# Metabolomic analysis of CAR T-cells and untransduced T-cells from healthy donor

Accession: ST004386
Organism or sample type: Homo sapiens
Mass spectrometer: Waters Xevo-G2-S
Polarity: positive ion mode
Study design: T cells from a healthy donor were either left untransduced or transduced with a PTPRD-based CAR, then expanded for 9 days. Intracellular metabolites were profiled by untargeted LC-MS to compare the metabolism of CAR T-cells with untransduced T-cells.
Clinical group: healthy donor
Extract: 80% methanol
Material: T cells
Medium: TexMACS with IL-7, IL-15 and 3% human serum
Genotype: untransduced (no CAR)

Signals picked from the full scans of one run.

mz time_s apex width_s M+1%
677.422 554 1.1e5 8 65
303.204 554 5.5e4 8 19
674.940 554 3.8e4 8 66
264.179 556 1.3e5 4 -
611.409 556 3.5e4 13 29
287.127 557 2.0e5 5 13
513.847 557 1.2e5 5 50
594.897 557 7.5e4 5 57
494.341 557 5.6e4 4 48
1009.662 557 5.1e4 5 46
374.243 557 4.4e4 6 -
629.334 557 3.5e4 4 -
524.312 557 3.4e4 5 -
597.376 558 1.7e5 5 58
265.210 559 1.1e5 5 -
447.293 559 9.2e4 5 -
565.366 559 5.7e4 7 -
558.337 559 2.8e4 5 64
685.454 560 3.4e4 7 33
699.437 561 8.5e4 10 68
694.403 561 4.0e4 6 39
479.322 561 3.6e4 3 -
696.955 561 3.4e4 7 59
250.162 561 3.3e4 4 -
672.420 561 2.9e4 6 35
347.704 561 2.8e4 6 31
505.305 562 8.3e4 4 -
442.264 562 3.7e4 4 42
523.316 562 2.8e4 5 46
614.352 564 1.6e5 5 28
609.397 564 6.9e4 4 -
538.341 566 2.4e5 5 51
619.389 566 1.2e5 5 59
535.862 566 1.1e5 5 52
616.913 566 5.2e4 5 56
1053.692 566 3.9e4 4 44
527.350 566 3.3e4 4 56
375.265 566 3.1e4 16 28
516.354 567 4.8e4 4 55
619.334 567 3.1e4 6 32
546.324 567 2.9e4 6 61
721.452 568 6.1e4 8 67
655.437 568 3.0e4 14 33
235.150 569 3.3e4 5 -
279.062 569 3.3e4 4 -
673.362 569 2.9e4 4 -
353.216 571 4.3e4 7 22
314.205 571 4.0e4 8 -
738.432 571 3.0e4 6 43
347.235 572 6.8e4 4 -
491.323 572 5.6e4 4 -
365.246 572 5.1e4 4 -
403.203 572 4.1e4 5 -
215.145 572 3.2e4 5 -
641.406 573 8.9e4 5 65
638.928 573 4.1e4 5 56
609.397 573 4.1e4 4 -
464.279 573 3.0e4 4 49
435.266 573 2.7e4 5 57
560.356 575 2.1e5 5 54
262.072 575 2.0e5 4 14
557.877 575 1.1e5 4 48
152.029 575 5.6e4 4 -
240.088 575 5.0e4 4 -
538.370 575 4.5e4 4 52
743.466 575 4.2e4 10 74
568.342 575 3.5e4 4 48
1097.720 575 2.8e4 4 61
367.163 576 1.7e5 5 21
658.381 577 9.6e4 5 33
200.254 577 6.9e4 6 16
327.206 577 4.9e4 11 16
653.426 577 4.1e4 5 -
523.351 577 3.3e4 7 -
262.259 578 5.8e4 4 -
359.234 578 5.1e4 11 17
337.190 578 4.9e4 4 -
425.173 581 6.8e4 5 21
663.420 581 6.1e4 4 54
486.296 582 2.9e4 5 22
186.237 583 2.1e5 126 -
582.372 583 1.8e5 5 58
429.194 583 1.4e5 6 -
579.892 583 9.1e4 5 59
560.383 583 3.9e4 4 -
395.910 583 2.9e4 4 -
398.252 583 2.8e4 6 38
367.163 586 7.2e4 5 -
593.364 586 5.2e4 5 -
207.560 588 2.5e5 4 23
335.133 588 2.1e5 4 21
187.045 588 1.5e5 4 19
419.093 588 9.6e4 4 23
426.306 588 7.1e4 4 -
114.047 588 5.8e4 4 -
409.276 588 5.8e4 5 -
391.264 588 5.4e4 4 -
373.092 588 4.6e4 4 -
447.235 588 4.6e4 4 -
379.101 588 4.4e4 4 -
179.056 588 4.2e4 4 -
220.085 588 4.1e4 4 34
685.432 588 3.9e4 5 54
466.088 588 3.7e4 4 -
215.145 588 3.0e4 4 -
199.570 588 2.9e4 4 41
198.068 588 2.7e4 4 -
235.150 589 2.8e4 5 -
702.412 590 5.5e4 4 -
315.204 590 3.3e4 11 -
582.399 591 3.5e4 4 58
567.382 591 2.7e4 5 -
604.386 592 1.3e5 5 59
601.908 592 7.2e4 5 59
410.586 592 3.6e4 4 59
299.135 593 2.2e5 5 12
252.178 595 1.8e5 4 14
212.182 595 1.3e5 4 15
244.211 595 3.4e4 4 -
403.264 597 1.3e5 12 22
371.235 597 1.0e5 11 23
368.234 597 3.6e4 4 -
381.220 598 1.0e5 5 -
637.394 598 3.7e4 4 -
626.403 600 1.1e5 5 61
623.922 600 6.3e4 4 57
425.264 600 4.0e4 4 65
286.981 600 3.1e4 4 -
604.415 600 2.9e4 3 -
470.336 602 1.0e5 5 24
459.206 602 6.2e4 5 -
453.307 602 5.9e4 5 -
491.266 602 4.6e4 5 -
435.292 602 3.2e4 4 -
388.272 603 2.9e4 4 -
367.163 605 5.3e4 4 -
261.034 606 4.2e4 4 -
648.416 607 8.8e4 5 63
645.936 607 4.8e4 5 60
439.940 607 4.1e4 5 -
681.425 608 2.7e4 4 -
238.197 610 1.8e5 4 14
216.214 610 3.0e4 4 -
415.265 612 1.1e5 11 24
344.242 612 3.1e4 4 -
425.250 613 1.5e5 4 24
447.294 613 1.4e5 11 23
420.293 613 3.9e4 4 -
412.263 613 3.4e4 4 -
514.365 614 1.1e5 4 27
670.431 614 7.6e4 4 59
497.337 614 5.1e4 4 -
535.297 614 4.6e4 4 -
454.615 614 4.3e4 5 59
667.952 614 3.6e4 5 62
452.961 614 2.9e4 4 64
347.259 615 1.1e5 5 -
550.208 618 4.4e4 6 28
353.146 618 4.0e4 6 20
489.220 618 3.3e4 4 -
528.224 618 2.8e4 6 31
236.181 621 6.0e4 12 22
692.445 621 5.1e4 4 66
268.210 621 4.2e4 11 18
469.293 621 3.7e4 4 75
467.638 621 3.0e4 4 57
689.968 621 2.8e4 4 68
405.258 622 2.9e4 14 33
585.386 622 2.7e4 6 -
299.148 623 3.7e4 4 -
233.129 624 1.7e5 4 15
151.047 624 4.8e4 44 18
491.324 625 1.1e5 12 29
558.396 625 8.4e4 4 31
579.326 625 3.3e4 4 -
541.367 625 3.3e4 4 -
459.295 626 8.8e4 12 27
469.280 627 1.7e5 4 23
387.267 627 1.6e5 12 -
464.324 627 6.0e4 4 -
714.462 627 5.3e4 4 68
483.970 627 4.2e4 4 56
482.314 627 3.5e4 7 58
711.980 627 2.8e4 4 65
344.241 631 1.2e5 4 -
367.299 631 5.4e4 13 21
345.246 631 4.8e4 6 -
227.143 632 3.1e4 6 -
427.274 632 2.7e4 11 44
736.475 633 4.0e4 5 63
498.646 633 4.0e4 5 72
496.992 634 2.8e4 4 -
602.426 635 8.4e4 4 34
623.356 635 3.4e4 4 -
535.354 637 7.0e4 11 29
503.324 637 5.5e4 11 30
278.051 638 2.5e5 4 15
256.067 638 1.5e5 4 15
194.025 638 4.4e4 5 -
513.312 639 2.0e5 5 22
508.355 639 6.6e4 5 27
491.330 639 3.6e4 5 -
758.491 639 3.4e4 5 73
513.657 639 3.0e4 5 -
511.669 639 2.8e4 5 71
453.227 640 4.9e4 5 -
449.289 640 3.3e4 10 46
213.163 641 1.2e5 5 11
1180.528 641 3.2e4 10 -
1180.654 642 3.3e4 10 -
651.411 645 2.3e5 5 34
646.455 645 6.9e4 5 34
667.386 645 2.7e4 4 -
528.000 646 3.5e4 4 73
780.506 646 2.7e4 4 69
526.343 646 2.7e4 4 82
579.383 649 3.7e4 11 33
691.408 649 3.5e4 5 37
547.354 649 2.9e4 13 -
383.233 650 2.9e4 5 -
557.339 651 1.3e5 5 28
552.385 651 5.9e4 4 26
542.676 651 3.9e4 5 79
695.441 653 1.7e5 4 37
690.486 653 5.2e4 4 35
769.054 655 2.8e4 24 -
303.105 656 9.7e4 5 -
557.351 656 3.7e4 4 74
343.048 656 3.6e4 5 -
768.910 656 3.4e4 21 -
768.767 656 3.0e4 25 -
735.439 657 5.3e4 5 39
896.727 657 4.7e4 24 88
896.560 657 2.9e4 24 171
244.211 658 2.5e5 4 17
180.189 658 2.4e5 4 -
282.162 658 2.1e5 4 14
241.199 658 1.3e5 4 16
288.178 658 1.1e5 4 -
162.099 658 9.3e4 4 18
163.161 658 9.2e4 4 -
141.584 658 8.6e4 4 -
323.191 658 8.5e4 4 -
181.175 658 7.9e4 4 -
328.169 658 6.2e4 4 -
307.211 658 4.9e4 4 29
329.159 658 4.0e4 4 -
304.309 658 3.9e4 4 -
151.124 658 3.6e4 6 -
341.165 658 3.4e4 4 -
173.146 658 3.4e4 4 -
240.216 658 3.0e4 4 -
240.110 658 2.8e4 4 -
273.228 658 2.8e4 4 -
453.226 660 5.5e4 4 -
296.280 660 4.8e4 4 -
281.158 660 2.8e4 6 -
739.470 661 9.9e4 5 36
596.412 661 4.7e4 5 33
578.015 661 3.8e4 236 -
734.517 661 3.1e4 4 -
572.029 661 3.1e4 4 85
601.369 662 9.9e4 5 31
779.468 665 4.6e4 5 37
318.326 666 1.1e5 4 19
285.314 666 6.4e4 7 -
796.750 666 4.4e4 6 54
797.003 666 4.1e4 6 -
533.337 667 3.2e4 5 28
836.532 668 1.1e5 14 6
783.501 668 5.2e4 4 -
837.134 668 3.7e4 13 -
697.612 668 2.9e4 14 -
836.732 669 9.8e4 14 -
836.331 669 9.7e4 14 21
836.934 669 6.0e4 14 -
697.278 669 5.0e4 15 -
836.131 669 4.1e4 15 -
272.281 670 8.3e4 4 -
697.111 670 4.3e4 14 112
302.329 670 3.9e4 6 -
254.269 670 3.2e4 4 -
1045.412 670 3.1e4 14 -
645.400 671 8.7e4 4 31
144.008 671 7.9e4 90 -
1279.448 671 4.4e4 9 -
301.310 671 4.3e4 4 -
640.444 671 3.8e4 4 -
1279.591 671 3.3e4 9 -
1278.733 671 2.9e4 8 87
290.293 672 2.2e5 4 19
268.210 672 6.5e4 6 -
1279.162 672 6.0e4 9 -
1279.304 672 5.9e4 9 -
453.226 672 5.5e4 4 -
1279.019 672 5.4e4 9 15
822.324 672 4.9e4 16 -
469.202 672 4.7e4 4 -
1278.875 672 4.6e4 9 34
822.123 672 4.1e4 16 18
822.725 672 2.9e4 15 -
373.250 673 1.4e5 10 20
371.235 673 9.4e4 9 19
256.284 673 7.6e4 5 -
228.287 674 6.8e4 7 16
289.201 674 4.4e4 5 -
822.525 674 4.3e4 16 -
200.253 677 7.4e4 6 16
403.258 677 3.5e4 7 -
577.368 678 3.2e4 7 33
251.145 678 2.9e4 5 -
313.123 679 5.0e4 6 -
167.026 679 4.8e4 449 -
185.028 679 3.9e4 7 -
256.321 680 1.4e5 5 21
689.430 680 6.6e4 4 36
684.473 680 3.1e4 4 -
467.207 681 2.9e4 6 25
245.118 682 2.8e4 105 -
247.198 683 1.2e5 4 -
453.225 683 4.9e4 5 -
288.313 684 1.2e5 4 -
469.202 684 3.3e4 4 -
228.214 685 1.2e5 13 15
266.174 685 3.8e4 12 23
193.174 685 3.3e4 13 -
211.186 685 2.7e4 14 -
570.978 686 1.7e5 6 30
574.973 686 3.1e4 6 -
167.508 686 3.0e4 4 -
415.267 686 3.0e4 8 -
369.253 687 3.5e4 4 -
733.460 688 4.5e4 4 -
1051.405 688 3.1e4 9 -
621.400 688 3.0e4 6 -
777.291 689 2.3e5 6 3
777.090 689 2.0e5 6 11
777.493 689 1.8e5 6 -
971.361 689 1.6e5 6 12
971.110 689 1.5e5 6 91
777.691 689 1.1e5 6 -
776.890 689 9.4e4 6 56
971.862 689 8.0e4 6 -
970.860 689 7.8e4 6 -
359.266 689 4.2e4 11 23
265.126 691 1.9e5 5 -
1200.373 691 5.0e4 4 39
1120.762 691 4.4e4 4 -
335.133 691 3.9e4 7 -
1120.672 691 2.8e4 11 -
1120.427 692 5.5e4 12 -
1120.550 692 5.1e4 11 -
1200.514 692 4.4e4 14 -
1200.601 692 4.3e4 7 -
1200.230 692 4.0e4 10 -
1120.281 692 3.9e4 10 -
1050.577 692 3.6e4 10 -
1292.392 692 3.0e4 6 -
1200.306 693 5.3e4 10 -
1120.347 693 4.5e4 5 33
304.310 693 4.5e4 7 -
244.283 693 4.4e4 4 -
1051.532 693 3.0e4 8 -
356.241 694 8.0e4 3 32
1200.451 694 4.8e4 7 -
491.324 699 2.4e5 4 27
153.067 699 2.0e5 5 9
354.069 699 1.9e5 5 18
234.100 699 1.8e5 4 40
245.378 699 1.7e5 4 -
529.183 699 1.6e5 4 29
291.095 699 1.5e5 5 30
121.038 699 1.4e5 5 -
114.512 699 1.1e5 5 -
137.534 699 1.1e5 5 -
313.092 699 1.1e5 5 12
172.066 699 9.6e4 5 18
246.172 699 9.4e4 13 17
251.078 699 9.1e4 4 -
160.557 699 7.4e4 5 18
274.061 699 7.3e4 5 -
363.078 699 5.8e4 5 -
246.028 699 5.8e4 5 -
233.031 699 5.4e4 5 -
486.368 699 5.1e4 5 -
325.050 699 4.9e4 5 -
339.093 699 4.6e4 5 27
261.073 699 4.3e4 5 -
143.562 699 4.3e4 5 -
123.517 699 4.3e4 5 -
204.997 699 4.3e4 5 -
375.068 699 4.1e4 5 -
127.038 699 3.9e4 5 -
106.522 699 3.8e4 5 -
252.075 699 3.7e4 3 -
135.026 699 3.5e4 5 -
285.094 699 3.5e4 5 -
467.207 699 3.5e4 6 -
181.055 699 3.2e4 6 -
129.545 699 3.0e4 5 -
